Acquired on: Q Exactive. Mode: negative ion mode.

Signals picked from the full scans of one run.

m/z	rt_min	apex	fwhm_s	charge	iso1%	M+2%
229.000	7.98	1.2e6	19	1	7	-
419.069	7.98	7.3e5	36	-	-	-
124.988	8.01	1.1e6	7	-	-	-
88.004	8.01	8.5e5	15	-	-	-
128.983	8.01	6.1e5	7	-	-	-
218.031	8.03	6.3e5	45	-	-	-
147.030	8.06	9.0e6	92	-	-	-
87.009	8.06	2.5e6	10	-	-	-
71.014	8.06	9.1e5	49	-	-	-
133.015	8.06	8.0e5	46	-	-	-
373.023	8.06	7.6e5	10	1	21	2
173.001	8.06	7.3e5	12	1	17	-
345.028	8.08	2.4e6	7	1	15	3
381.049	8.08	2.3e6	8	1	11	-
94.981	8.08	2.3e6	15	-	-	-
355.053	8.08	2.3e6	12	-	-	-
362.042	8.08	8.4e5	7	-	-	-
88.004	8.08	8.0e5	10	-	-	-
344.032	8.08	6.2e5	7	-	-	-
166.055	8.08	6.1e5	27	-	-	-
363.039	8.10	2.6e6	9	1	13	-
173.010	8.11	1.2e8	19	1	7	1
142.999	8.11	9.3e6	21	1	5	-
335.044	8.12	7.2e6	9	1	12	-
334.047	8.12	1.6e6	9	-	-	-
316.037	8.12	7.1e5	10	-	-	-
124.988	8.13	1.6e6	7	1	7	-
128.983	8.13	7.4e5	7	-	-	-
307.049	8.15	1.9e7	11	1	10	-
306.052	8.15	4.7e6	12	-	-	-
317.033	8.15	3.0e6	10	1	11	2
353.054	8.15	2.7e6	9	1	12	-
249.043	8.15	9.7e5	7	1	13	-
352.058	8.15	7.9e5	7	-	-	-
201.052	8.15	7.1e5	16	-	-	-
195.052	8.20	8.7e5	15	-	-	-
135.030	8.23	8.3e8	6	-	-	-
163.025	8.23	6.9e7	10	1	6	-
279.053	8.25	2.4e8	16	1	9	2
278.057	8.25	6.1e7	16	-	-	-
103.004	8.25	1.4e7	12	-	-	-
137.034	8.25	1.0e7	6	-	-	-
129.020	8.25	8.2e6	6	-	-	-
309.064	8.25	1.9e6	11	1	11	-
391.002	8.25	1.3e6	7	-	-	-
341.019	8.25	1.3e6	9	-	-	-
299.063	8.25	1.2e6	11	-	-	-
71.014	8.25	1.1e6	6	-	-	-
459.046	8.25	1.0e6	9	-	-	-
116.983	8.25	8.7e5	22	-	-	-
165.041	8.28	6.9e6	13	1	7	-
134.988	8.28	5.8e6	10	-	-	-
117.019	8.28	4.3e6	9	-	-	-
101.005	8.28	1.0e6	6	-	-	-
165.029	8.28	8.8e5	15	-	-	-
295.013	8.30	3.9e6	8	-	-	-
279.038	8.30	1.5e6	13	-	-	-
278.932	8.30	8.2e5	5	-	-	-
432.053	8.30	6.5e5	9	-	-	-
245.044	8.32	3.4e6	10	1	8	-
136.033	8.33	5.6e7	13	-	-	-
137.034	8.33	1.4e7	6	1	4	-
135.024	8.33	9.0e6	9	-	-	-
135.035	8.33	7.7e6	15	-	-	-
135.034	8.33	6.1e6	16	-	-	-
135.022	8.33	1.6e6	12	-	-	-
313.024	8.35	1.3e7	11	1	8	3
431.051	8.35	3.8e6	9	-	-	-
271.067	8.35	8.9e6	10	1	10	-
75.009	8.35	8.6e6	15	1	2	-
135.071	8.35	6.3e6	12	-	-	-
89.025	8.35	4.5e6	15	-	-	-
327.058	8.35	2.9e6	18	-	-	-
154.999	8.35	2.2e6	37	-	-	-
293.050	8.35	1.7e6	11	1	14	-
279.041	8.35	1.2e6	10	-	-	-
135.073	8.38	3.9e6	7	-	-	-
279.070	8.38	8.5e5	7	-	-	-
146.018	8.40	4.9e6	4	-	-	-
309.047	8.42	3.4e6	9	-	-	-
87.009	8.42	3.2e6	16	-	-	-
99.009	8.42	2.3e6	15	-	-	-
281.052	8.44	2.0e7	10	1	12	-
145.007	8.45	1.8e6	12	-	-	-
146.018	8.47	2.8e7	6	-	-	-
115.004	8.47	1.0e7	6	-	-	-
145.060	8.50	2.4e6	7	-	-	-
144.007	8.52	1.6e6	19	-	-	-
145.015	8.55	7.8e8	13	1	6	-
291.036	8.55	2.0e7	11	1	13	2
115.004	8.55	1.7e7	9	1	4	-
180.991	8.55	9.0e6	13	1	5	32
96.970	8.55	7.1e6	13	-	-	-
289.038	8.55	4.5e6	12	1	11	-
337.042	8.55	4.2e6	18	-	-	-
335.044	8.55	4.1e6	28	-	-	-
142.999	8.55	3.6e6	22	-	-	-
71.014	8.55	3.5e6	15	-	-	-
197.808	8.55	2.0e6	16	-	-	-
214.997	8.55	1.7e6	13	-	-	-
195.811	8.55	1.4e6	18	-	-	-
288.042	8.55	1.1e6	12	-	-	-
323.044	8.55	1.0e6	21	-	-	-
199.806	8.55	9.0e5	16	-	-	-
134.988	8.55	7.8e5	13	-	-	-
98.967	8.57	3.0e6	21	-	-	-
208.986	8.57	2.6e6	22	1	7	32
147.019	8.60	6.7e6	16	-	-	-
145.061	8.60	3.4e6	9	-	-	-
174.041	8.60	1.8e6	32	-	-	-
334.047	8.60	1.1e6	25	-	-	-
226.013	8.60	1.1e6	21	1	14	42
135.036	8.62	1.1e6	7	-	-	-
391.033	8.64	1.4e6	16	1	14	-
118.051	8.67	7.9e5	16	-	-	-
136.034	8.69	7.4e6	9	-	-	-
161.010	8.69	2.1e6	43	-	-	-
75.009	8.69	1.8e6	12	-	-	-
313.024	8.69	1.1e6	9	-	-	-
135.025	8.69	9.4e5	10	-	-	-
135.026	8.69	9.0e5	6	-	-	-
130.051	8.72	1.8e6	16	-	-	-
327.058	8.72	1.2e6	13	1	8	6
128.036	8.72	1.2e6	21	-	-	-
292.073	8.72	6.7e5	12	1	13	24
134.989	8.72	6.4e5	13	-	-	-
352.070	8.77	6.7e5	28	1	15	-
318.097	8.77	6.7e5	12	-	-	-
171.007	8.79	7.3e5	15	-	-	-
309.064	8.82	7.2e6	15	1	11	-
353.054	8.82	2.8e6	29	-	-	-
308.068	8.82	1.9e6	15	-	-	-
439.150	8.82	6.1e5	10	1	18	2
195.051	8.84	3.9e6	13	1	8	-
165.041	8.87	1.4e7	16	1	5	-
339.075	8.92	2.9e6	12	1	13	-
365.054	8.92	1.4e6	16	1	16	-
383.065	8.92	1.2e6	14	-	-	-
338.079	8.92	6.8e5	12	-	-	-
664.121	8.92	6.2e5	12	1	22	-
94.981	8.99	2.4e6	27	-	-	-
401.058	8.99	9.6e5	19	-	-	-
408.060	9.01	1.2e6	21	-	-	-
383.048	9.01	1.0e6	20	1	15	4
265.057	9.01	7.8e5	16	1	14	-
409.044	9.01	6.2e5	14	1	13	-
226.997	9.02	6.8e6	37	1	6	34
333.047	9.06	3.2e6	13	-	-	-
319.049	9.08	3.5e6	6	1	14	7
349.059	9.08	1.6e6	10	1	11	-
129.020	9.09	8.4e6	33	-	-	-
127.052	9.09	2.0e6	12	-	-	-
89.025	9.09	1.4e6	19	-	-	-
318.053	9.09	9.1e5	6	-	-	-
145.062	9.11	2.9e7	10	1	5	1
662.105	9.13	8.6e5	10	-	-	-
392.053	9.14	6.2e5	10	-	-	-
375.039	9.16	4.6e6	10	1	14	3
393.049	9.16	2.4e6	9	1	12	-
177.029	9.16	1.5e7	6	-	-	-
391.033	9.16	3.2e6	19	-	-	-
374.043	9.16	1.5e6	38	-	-	-
390.037	9.16	1.0e6	16	-	-	-
189.004	9.16	1.0e6	12	-	-	-
365.037	9.16	9.5e5	12	1	7	-
838.142	9.19	2.1e6	10	-	-	-
175.067	9.19	6.1e5	4	-	-	-
71.014	9.24	2.6e6	9	-	-	-
73.029	9.24	9.3e5	6	-	-	-
350.050	9.24	6.5e5	7	-	-	-
175.025	9.26	2.7e9	9	-	-	-
174.018	9.26	5.7e6	31	-	-	-
99.009	9.26	2.4e6	38	-	-	-
86.001	9.26	1.6e6	10	-	-	-
211.002	9.26	8.6e5	16	-	-	-
351.074	9.28	2.3e6	4	-	-	-
131.046	9.28	1.3e6	15	-	-	-
351.080	9.28	1.2e6	16	-	-	-
359.060	9.28	7.5e5	4	-	-	-
375.004	9.31	1.9e6	25	1	23	2
339.058	9.31	6.4e5	4	-	-	-
351.058	9.33	1.3e8	24	1	13	3
175.018	9.33	2.1e7	13	1	8	-
175.086	9.33	1.4e7	12	1	8	-
253.003	9.33	1.5e6	9	-	-	-
117.008	9.33	7.1e5	23	-	-	-
112.988	9.36	1.0e6	48	-	-	-
549.059	9.36	8.1e5	26	-	-	-
175.316	9.36	8.0e5	12	-	-	-
535.075	9.36	7.8e5	19	-	-	-
154.999	9.36	7.5e5	13	-	-	-
175.025	9.38	3.1e9	18	1	7	1
115.004	9.41	5.7e7	26	1	5	-
186.005	9.41	1.9e7	19	1	7	-
373.040	9.41	5.9e6	26	-	-	-
113.025	9.41	4.6e6	26	-	-	-
114.020	9.41	4.2e6	18	-	-	-
71.014	9.41	2.9e6	10	-	-	-
86.001	9.41	2.0e6	16	-	-	-
131.035	9.41	1.2e6	23	-	-	-
362.037	9.42	7.0e6	20	1	15	2
87.009	9.43	1.6e7	19	1	5	-
178.033	9.43	3.1e6	22	-	-	-
393.014	9.43	9.8e5	19	-	-	-
421.097	9.43	7.6e5	13	-	-	-
234.992	9.43	6.2e5	16	-	-	-
351.074	9.45	2.6e6	4	-	-	-
349.059	9.45	2.3e6	14	1	22	-
142.999	9.45	8.7e5	6	-	-	-
359.061	9.45	7.2e5	4	-	-	-
389.014	9.45	6.7e5	26	-	-	-
175.087	9.48	1.0e7	13	-	-	-
347.044	9.50	7.3e5	20	-	-	-
359.044	9.50	3.1e7	31	-	-	-
135.030	9.50	1.2e7	9	-	-	-
127.004	9.50	9.0e6	25	1	7	-
358.047	9.50	8.4e6	30	-	-	-
175.047	9.50	2.1e6	10	-	-	-
85.030	9.50	1.9e6	38	-	-	-
83.014	9.50	1.1e6	34	-	-	-
361.048	9.50	1.0e6	31	-	-	-
455.086	9.53	6.3e5	13	-	-	-
360.047	9.55	3.9e6	31	-	-	-
175.029	9.55	8.4e7	4	-	-	-
175.019	9.55	2.3e7	12	-	-	-
351.043	9.55	2.6e6	5	-	-	-
351.073	9.55	2.5e6	4	-	-	-
395.065	9.55	2.2e6	46	1	22	-
359.059	9.55	1.5e6	4	-	-	-
359.028	9.55	1.3e6	6	-	-	-
161.010	9.55	9.6e5	104	-	-	-
394.068	9.55	7.6e5	11	-	-	-
136.034	9.55	6.5e5	19	-	-	-
117.019	9.58	1.5e6	29	-	-	-
104.036	9.58	8.4e5	12	-	-	-
105.019	9.60	1.4e6	59	-	-	-
145.062	9.60	7.9e5	15	-	-	-
154.999	9.60	7.2e5	26	-	-	-
175.089	9.62	3.3e6	6	-	-	-
111.009	9.62	2.5e6	63	-	-	-
175.004	9.62	1.0e6	6	-	-	-
74.025	9.62	6.9e5	9	-	-	-
175.034	9.65	4.9e6	12	-	-	-
135.030	9.67	8.2e6	44	-	-	-
534.124	9.67	4.5e6	12	1	18	5
96.970	9.67	3.9e6	7	-	-	-
214.049	9.67	7.6e5	13	-	-	-
375.039	9.70	3.7e6	43	-	-	-
893.229	9.70	8.2e5	16	-	-	-
128.036	9.72	1.2e7	9	1	6	-
94.981	9.72	2.4e6	25	-	-	-
174.966	9.72	1.9e6	7	-	-	-
175.035	9.72	1.5e6	10	-	-	-
102.056	9.72	1.4e6	13	-	-	-
358.092	9.72	8.8e5	12	1	14	1
505.145	9.72	7.1e5	7	1	20	3
78.959	9.72	6.3e5	12	-	-	-
369.058	9.74	6.1e5	40	-	-	-
146.046	9.75	1.1e8	13	1	5	1
96.970	9.75	5.0e6	10	-	-	-
329.113	9.75	1.2e6	9	1	9	1
152.060	9.75	1.0e6	13	-	-	-
168.044	9.75	8.7e5	16	-	-	-
182.059	9.77	4.5e6	18	1	6	-
175.019	9.77	2.4e6	7	-	-	-
83.014	9.77	6.4e5	10	-	-	-
244.060	9.80	3.8e6	15	-	-	-
319.049	9.80	8.6e5	19	1	21	-
367.053	9.81	2.1e7	42	1	14	-
130.051	9.82	6.7e5	15	-	-	-
174.041	9.84	1.5e7	13	1	5	-
112.988	9.87	7.4e5	57	-	-	-
132.031	9.92	7.0e6	12	1	5	-
96.970	9.92	2.9e6	6	-	-	-
101.025	9.92	2.1e6	59	-	-	-
175.018	9.92	1.3e6	13	-	-	-
137.041	9.92	1.2e6	12	-	-	-
119.035	9.92	6.1e5	61	-	-	-
175.034	9.94	1.2e6	15	-	-	-
96.970	9.99	1.9e6	6	-	-	-
347.040	10.01	7.8e5	12	1	14	-
87.009	10.02	3.5e6	9	-	-	-
171.007	10.02	2.9e6	12	-	-	-
94.981	10.02	2.7e6	9	-	-	-
75.009	10.02	1.8e6	10	1	3	-
89.025	10.02	1.4e6	15	-	-	-
277.057	10.02	1.3e6	16	1	12	-
145.015	10.07	2.0e6	25	-	-	-
385.064	10.09	1.0e7	62	1	13	-
393.049	10.09	2.4e6	58	-	-	-
377.054	10.09	6.6e5	28	1	13	-
147.030	10.09	1.3e7	37	1	6	-
164.057	10.09	1.2e6	21	-	-	-
105.019	10.09	1.1e6	10	-	-	-
87.009	10.14	4.6e6	7	-	-	-
426.023	10.16	2.3e6	14	1	12	4
129.020	10.16	1.5e7	31	-	-	-
94.981	10.16	3.2e6	7	-	-	-
105.019	10.19	9.4e5	6	-	-	-
218.031	10.19	9.2e5	56	-	-	-
392.053	10.21	6.6e5	55	-	-	-
130.023	10.24	9.4e5	37	-	-	-
117.020	10.29	5.8e6	15	1	4	-
165.041	10.29	2.8e6	30	1	6	-
89.025	10.29	1.7e6	25	-	-	-
302.534	10.29	9.5e5	13	2	26	-
83.014	10.29	8.4e5	15	-	-	-
606.076	10.31	8.8e6	14	1	21	6
191.020	10.31	4.2e7	56	-	-	-
147.030	10.31	3.0e7	7	1	5	-
129.020	10.31	2.2e7	16	-	-	-
409.044	10.31	1.1e7	18	1	14	3
427.055	10.31	9.3e6	18	1	15	4
383.048	10.31	3.8e6	17	-	-	-
391.034	10.31	3.7e6	22	1	13	3
408.048	10.31	2.8e6	19	-	-	-
426.058	10.31	2.3e6	18	-	-	-
390.037	10.31	1.1e6	21	-	-	-
361.019	10.31	7.2e5	9	1	8	4
99.009	10.34	3.2e6	27	-	-	-
401.059	10.36	6.3e6	17	1	14	4
419.069	10.36	5.2e6	16	1	14	4
209.031	10.39	1.6e7	31	1	7	2
87.009	10.39	7.9e6	12	1	3	-
192.024	10.39	2.9e6	55	1	20	-
130.023	10.39	1.2e6	7	1	16	10
71.014	10.39	8.3e5	44	-	-	-
111.009	10.41	4.0e6	40	-	-	-
101.025	10.41	2.7e6	51	-	-	-
85.030	10.41	1.9e6	16	1	4	-
75.009	10.49	1.6e6	6	-	-	-
425.039	10.51	1.6e6	27	1	16	-
145.015	10.54	2.3e6	12	1	6	2
407.029	10.54	1.2e6	18	1	15	-
163.025	10.56	3.2e6	15	1	7	-
94.981	10.59	3.4e6	45	-	-	-
89.025	10.59	1.1e6	21	-	-	-
179.057	10.61	3.2e6	6	-	-	-
176.029	10.61	2.7e6	18	-	-	-
185.010	10.69	9.2e5	36	1	8	-
179.057	10.76	1.7e7	14	1	7	1
161.046	10.76	8.3e5	17	1	7	-
365.055	10.79	6.1e5	8	1	13	-
377.018	10.81	9.9e5	13	1	14	3
395.029	10.81	8.8e5	14	-	-	-
317.033	10.81	3.0e6	9	1	11	2
361.023	10.81	2.8e6	12	1	12	2
177.005	10.81	1.6e6	15	1	8	-
309.047	10.81	8.7e5	11	-	-	-
316.037	10.81	7.6e5	9	-	-	-
360.027	10.81	7.4e5	10	-	-	-
105.020	10.84	6.3e6	15	1	3	1
115.004	10.84	4.0e6	9	1	4	-
319.012	10.84	2.6e6	9	1	10	-
275.022	10.84	1.6e6	7	1	9	2
363.002	10.84	1.2e6	12	1	12	3
333.028	10.84	9.4e5	11	1	10	-
133.015	10.86	4.8e7	14	1	5	1
380.065	10.94	1.3e6	24	1	14	3
135.030	10.96	1.9e7	8	-	-	-
96.970	10.96	1.4e6	30	-	-	-
99.009	10.96	1.1e6	12	-	-	-
393.013	10.99	5.2e6	7	1	11	2
349.023	10.99	3.0e6	8	1	11	-
392.017	10.99	1.2e6	8	-	-	-
425.039	10.99	1.2e6	6	1	12	-
348.027	10.99	6.9e5	8	-	-	-
135.030	11.04	1.7e8	6	1	6	1
527.958	11.06	4.6e6	16	1	27	-
263.476	11.06	3.5e6	15	2	22	-
426.022	11.06	1.4e6	15	-	-	-
505.989	11.09	1.9e7	15	1	13	4
75.009	11.09	2.3e6	10	-	-	-
135.070	11.09	9.8e5	7	-	-	-
529.956	11.09	7.1e5	15	1	12	-
735.984	11.11	1.9e6	18	1	35	21
99.009	11.11	9.8e5	6	-	-	-
423.000	11.11	8.5e5	19	-	-	-
407.029	11.13	1.2e6	44	-	-	-
135.030	11.14	3.3e8	6	1	5	1
94.981	11.14	2.3e6	7	-	-	-
117.020	11.14	1.9e6	16	-	-	-
423.054	11.14	9.6e5	30	1	30	-
416.041	11.14	9.5e5	11	1	27	-
87.009	11.14	7.2e5	7	-	-	-
307.048	11.16	6.6e5	21	1	14	-
423.024	11.19	1.3e8	29	1	14	4
422.028	11.19	3.2e7	29	-	-	-
438.983	11.19	2.0e6	13	1	20	-
647.008	11.19	1.7e6	12	1	25	10
88.988	11.19	1.2e6	24	-	-	-
534.971	11.19	9.3e5	12	1	24	-
99.009	11.19	9.1e5	4	-	-	-
456.994	11.21	2.8e6	19	-	-	-
279.053	11.21	6.9e5	24	-	-	-
207.015	11.21	9.4e7	18	1	7	2
415.038	11.21	6.4e6	15	-	-	-
89.025	11.21	1.9e6	28	-	-	-
565.050	11.23	4.7e6	14	1	18	-
135.073	11.24	1.1e6	6	-	-	-
